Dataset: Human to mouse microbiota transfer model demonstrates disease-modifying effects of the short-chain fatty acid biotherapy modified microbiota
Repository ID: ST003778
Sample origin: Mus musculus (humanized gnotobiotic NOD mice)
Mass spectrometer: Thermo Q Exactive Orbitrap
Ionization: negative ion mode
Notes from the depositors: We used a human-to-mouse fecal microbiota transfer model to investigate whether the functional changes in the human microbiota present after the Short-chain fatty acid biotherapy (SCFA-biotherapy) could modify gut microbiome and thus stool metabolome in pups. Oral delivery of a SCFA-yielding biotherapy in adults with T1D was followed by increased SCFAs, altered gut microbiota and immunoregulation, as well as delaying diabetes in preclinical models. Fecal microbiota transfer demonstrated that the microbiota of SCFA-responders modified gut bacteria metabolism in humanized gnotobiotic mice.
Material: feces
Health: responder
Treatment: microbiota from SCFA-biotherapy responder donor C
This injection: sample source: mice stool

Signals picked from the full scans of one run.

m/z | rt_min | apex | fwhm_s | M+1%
302.103 | 5.92 | 2.9e5 | 7 | -
222.040 | 5.92 | 2.6e5 | 5 | -
267.051 | 5.94 | 1.4e6 | 27 | -
256.082 | 5.94 | 8.3e5 | 45 | -
195.030 | 5.94 | 7.3e5 | 35 | -
138.056 | 5.94 | 6.3e5 | 12 | -
273.065 | 5.94 | 5.7e5 | 31 | -
170.082 | 5.94 | 4.9e5 | 82 | -
116.071 | 5.94 | 3.7e5 | 29 | -
366.236 | 5.94 | 3.5e5 | 15 | -
316.084 | 5.94 | 3.4e5 | 9 | -
302.148 | 5.94 | 3.2e5 | 16 | -
178.051 | 5.94 | 3.2e5 | 7 | -
276.018 | 5.94 | 2.9e5 | 27 | -
167.020 | 5.94 | 2.7e5 | 6 | -
253.119 | 5.94 | 2.7e5 | 25 | -
504.353 | 5.94 | 2.6e5 | 9 | -
319.083 | 5.95 | 3.7e5 | 17 | -
249.042 | 5.95 | 3.6e5 | 40 | -
425.218 | 5.95 | 3.3e5 | 12 | -
268.033 | 5.95 | 3.1e5 | 31 | -
175.097 | 5.95 | 3.0e5 | 27 | -
274.073 | 5.95 | 3.0e5 | 21 | -
227.138 | 5.95 | 3.0e5 | 23 | -
526.365 | 5.95 | 2.7e5 | 36 | -
228.033 | 5.95 | 2.7e5 | 11 | -
265.037 | 5.95 | 2.5e5 | 11 | -
174.986 | 5.97 | 2.3e6 | 10 | -
209.082 | 5.97 | 1.5e6 | 17 | -
379.102 | 5.97 | 5.7e5 | 24 | -
163.040 | 5.97 | 5.3e5 | 18 | -
305.087 | 5.97 | 3.5e5 | 23 | -
205.072 | 5.97 | 3.3e5 | 25 | -
207.067 | 5.97 | 3.3e5 | 21 | -
236.092 | 5.97 | 3.3e5 | 47 | -
231.124 | 5.97 | 2.8e5 | 8 | -
301.056 | 5.98 | 9.2e5 | 15 | -
287.128 | 5.98 | 7.8e5 | 17 | -
258.085 | 5.98 | 7.3e5 | 38 | -
262.072 | 5.98 | 7.0e5 | 81 | -
